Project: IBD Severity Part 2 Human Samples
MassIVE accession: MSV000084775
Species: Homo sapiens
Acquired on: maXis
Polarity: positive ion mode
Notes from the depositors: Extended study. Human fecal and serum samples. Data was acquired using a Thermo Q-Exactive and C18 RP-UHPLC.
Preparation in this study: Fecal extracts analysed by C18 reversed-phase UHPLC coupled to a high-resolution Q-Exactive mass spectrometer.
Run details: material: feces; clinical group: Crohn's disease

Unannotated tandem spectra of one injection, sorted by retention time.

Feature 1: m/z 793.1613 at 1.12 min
137.0952:3 154.1211:15 172.1323:100 173.1356:10

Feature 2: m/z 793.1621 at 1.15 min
137.0945:3 154.1214:15 155.1244:2 172.1324:100 173.1360:14 174.1404:3

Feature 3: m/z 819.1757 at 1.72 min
196.0562:3 218.0421:3 234.0079:2 240.0222:4 270.0257:3 385.0674:17 386.0757:9 403.0776:17 429.0597:65 430.0661:16 431.0654:3 447.0708:100 448.0743:24 449.0755:5 451.0599:2

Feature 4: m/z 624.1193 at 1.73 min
385.0705:4 403.0814:2 447.0717:2 475.9934:2 477.9880:4 540.0053:10 558.0164:3 622.0286:100

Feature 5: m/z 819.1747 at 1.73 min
240.0205:2 385.0706:11 386.0729:2 403.0831:9 429.0589:48 430.0661:11 447.0710:100 448.0732:21 449.0730:6 624.1133:2

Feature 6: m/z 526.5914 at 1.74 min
178.0474:48 196.0599:100 240.0289:8 252.0195:16 261.0231:15 331.9779:9 332.0341:94 423.0259:10 429.0616:8 445.0367:11 449.1206:7 467.0066:22 468.0235:8 471.0420:9 473.0249:12 485.0177:25 487.0247:12 503.0226:11

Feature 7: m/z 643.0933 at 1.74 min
196.0614:12 218.0457:8 240.0313:5 383.0343:5 427.0201:14 441.0395:6 445.0336:100 446.0371:38 448.0347:55 448.5351:25 449.0334:14 450.0481:6 450.0865:6 451.0421:21 452.0457:6 463.0415:11 464.0367:7 469.0549:25

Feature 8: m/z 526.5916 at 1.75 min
152.0709:15 178.0489:35 179.0532:14 196.0587:100 218.0403:19 239.0274:15 243.0144:13 252.0148:25 261.0223:24 332.0360:92 333.0390:15 429.0565:13 445.0389:16 467.0052:42 471.0247:23 473.0311:17 485.0240:34 486.0188:21

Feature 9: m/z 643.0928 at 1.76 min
196.0611:12 218.0444:7 269.9883:6 271.9816:6 383.0286:14 427.0145:12 441.0443:9 445.0321:100 446.0372:21 447.0336:13 448.0334:83 448.5344:33 449.0380:24 449.5285:7 450.0234:8 451.0388:33 463.0462:8 469.0481:11

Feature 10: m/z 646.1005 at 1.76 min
178.0514:3 218.0414:17 240.0199:4 360.0183:5 369.0166:5 425.0686:4 441.5384:4 448.0348:58 448.5322:22 449.0264:7 450.0414:6 451.0419:30 452.0390:6 455.5514:3 469.0503:21 470.0418:7 583.5234:3 644.0114:100

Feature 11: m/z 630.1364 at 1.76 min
178.0501:5 196.0335:15 196.0590:14 197.0662:3 240.0242:100 241.0266:16 242.0289:4 389.0652:2 389.0952:2 415.0716:20 416.0692:6 435.0715:3 451.0395:5 471.0318:7 473.0305:4 482.9800:2

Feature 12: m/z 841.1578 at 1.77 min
218.0415:89 240.0218:16 441.0359:7 448.0350:91 448.5356:29 449.0390:12 449.5349:7 450.0368:12 450.5337:6 451.0415:91 452.0463:28 469.0537:60 470.0540:17 644.0089:100 645.0098:18 662.0585:8 684.0353:19 685.0377:9

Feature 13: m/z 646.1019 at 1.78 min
196.0562:10 218.0405:20 369.0092:6 425.0647:6 441.5395:7 448.0332:58 448.5364:47 449.0368:12 450.0482:5 450.5268:6 451.0389:19 469.0523:27 470.0575:10 644.0107:100

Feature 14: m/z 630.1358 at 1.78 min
178.0505:5 196.0344:11 196.0604:11 218.0394:6 240.0237:100 241.0265:8 242.0281:2 389.0962:3 415.0706:15 416.0753:5 435.0763:4 451.0480:4 469.0479:3 471.0280:3 500.9923:2

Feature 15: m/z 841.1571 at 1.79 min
196.0621:4 218.0431:57 219.0415:9 240.0226:7 441.0367:6 448.0334:45 448.5349:22 449.0353:10 450.0305:9 451.0435:81 452.0416:18 455.0272:4 469.0567:33 470.0723:6 644.0112:100 645.0153:14 662.0573:5 684.0427:11

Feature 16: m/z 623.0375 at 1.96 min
125.9903:4 287.9471:4 291.9416:5 331.9542:8 351.9577:6 393.9735:17 413.9745:13 415.9740:11 455.9863:14 457.9847:5 475.9951:13 477.9894:26 540.0062:77 541.0043:8 558.0159:28 623.0317:100

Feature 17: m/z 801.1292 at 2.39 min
180.0975:17 642.0926:5 644.0104:100 645.0081:22

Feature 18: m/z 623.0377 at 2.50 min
125.9903:4 331.9542:5 351.9597:5 393.9709:17 413.9746:10 415.9720:11 455.9856:15 457.9815:4 475.9924:15 477.9886:29 478.9926:4 540.0068:82 541.0052:11 558.0193:29 559.0179:4 623.0317:100

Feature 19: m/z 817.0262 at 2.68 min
221.0188:5 226.9971:3 238.9832:4 326.9904:2 327.9765:2 416.9957:4 417.4941:2 419.0034:100 420.0067:17 421.0012:83 422.0042:14 422.9982:25 423.9982:3

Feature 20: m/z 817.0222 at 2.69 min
221.0192:4 238.9859:4 240.9801:3 326.9821:3 416.9907:2 417.9888:3 419.0024:100 420.0052:11 421.0020:76 422.0018:9 422.9984:16 424.9925:2

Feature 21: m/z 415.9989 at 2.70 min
86.0947:20 121.0051:16 127.0390:27 163.0157:34 182.9949:28 198.9936:28 201.0074:18 219.0190:37 221.0170:69 236.9812:28 238.9824:100 272.9631:18 285.1663:16 290.9933:51 309.0064:27 311.0026:15 326.9708:18 344.9833:20

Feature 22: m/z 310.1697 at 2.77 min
70.0651:5 84.0804:5 92.0477:15 96.0429:4 110.0729:4 120.0447:37 120.0783:6 129.1031:4 148.0384:100 166.0484:28 167.0503:3 175.0386:13 207.0630:5 221.0613:4 222.0449:9 231.0692:4 240.0519:5 251.0937:7

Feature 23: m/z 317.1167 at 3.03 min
112.9913:8 119.0233:7 124.0504:5 128.0300:7 131.0492:7 137.0358:47 137.0579:6 146.0401:7 163.0754:9 173.0353:5 181.0507:8 182.0407:8 187.0506:15 190.0570:8 218.0697:100 219.0712:7 237.0430:6 255.0529:15

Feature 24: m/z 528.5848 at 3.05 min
86.0968:6 129.1030:4 136.0723:11 187.0501:6 217.0921:4 218.0700:100 219.0775:4 221.0781:7 227.1717:3 229.1558:3 237.0423:10 255.0506:13 261.1286:3 333.0479:3 405.1834:5 435.1400:11 492.1387:4 526.3070:4

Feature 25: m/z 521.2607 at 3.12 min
72.0793:2 84.0446:4 86.0975:3 102.0553:2 110.0712:3 116.0695:4 120.0796:4 121.1007:2 129.1006:4 143.1184:2 210.0949:3 219.0800:2 219.1172:3 229.1566:3 264.1204:2 265.1274:3 343.1631:2 521.2551:100

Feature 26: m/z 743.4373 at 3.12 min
147.0775:5 173.0546:4 215.1409:7 248.1262:16 250.1278:5 252.1326:4 270.1479:17 310.2107:6 398.2003:15 416.2137:100 417.2156:24 418.2195:9 496.3172:5 511.2863:4 529.3046:17 597.3654:8 726.4271:5 743.4299:32

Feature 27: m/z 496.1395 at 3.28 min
86.0952:4 106.0640:2 136.0376:4 162.0550:47 163.0574:4 173.1261:3 180.0649:100 181.0685:13 281.0556:19 282.0582:4 299.0662:62 300.0706:10 301.0663:2 317.0761:33 318.0813:7

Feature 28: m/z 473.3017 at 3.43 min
70.0637:2 72.0801:2 83.0847:4 84.0790:2 86.0962:4 123.0537:3 126.0910:5 169.0616:5 180.1022:5 181.0621:3 215.1395:8 271.1094:3 281.0922:10 299.1027:98 300.1057:17 317.1126:100 318.1159:16 319.1126:2

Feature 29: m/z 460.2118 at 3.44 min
83.0846:5 126.0900:9 281.0921:13 282.0928:2 299.1027:100 300.1040:23 301.1063:3 317.1128:78 318.1155:16 403.1275:3 421.1373:3

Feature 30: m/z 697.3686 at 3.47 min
159.0800:1 180.1012:1 186.0858:1 229.1101:1 247.1495:1 317.1073:1 381.1503:1 412.2286:1 419.1616:1 420.1578:1 497.2751:1 571.2662:1 622.0372:3 663.2339:1 681.2838:1 685.7072:1 694.2587:1 697.3610:100
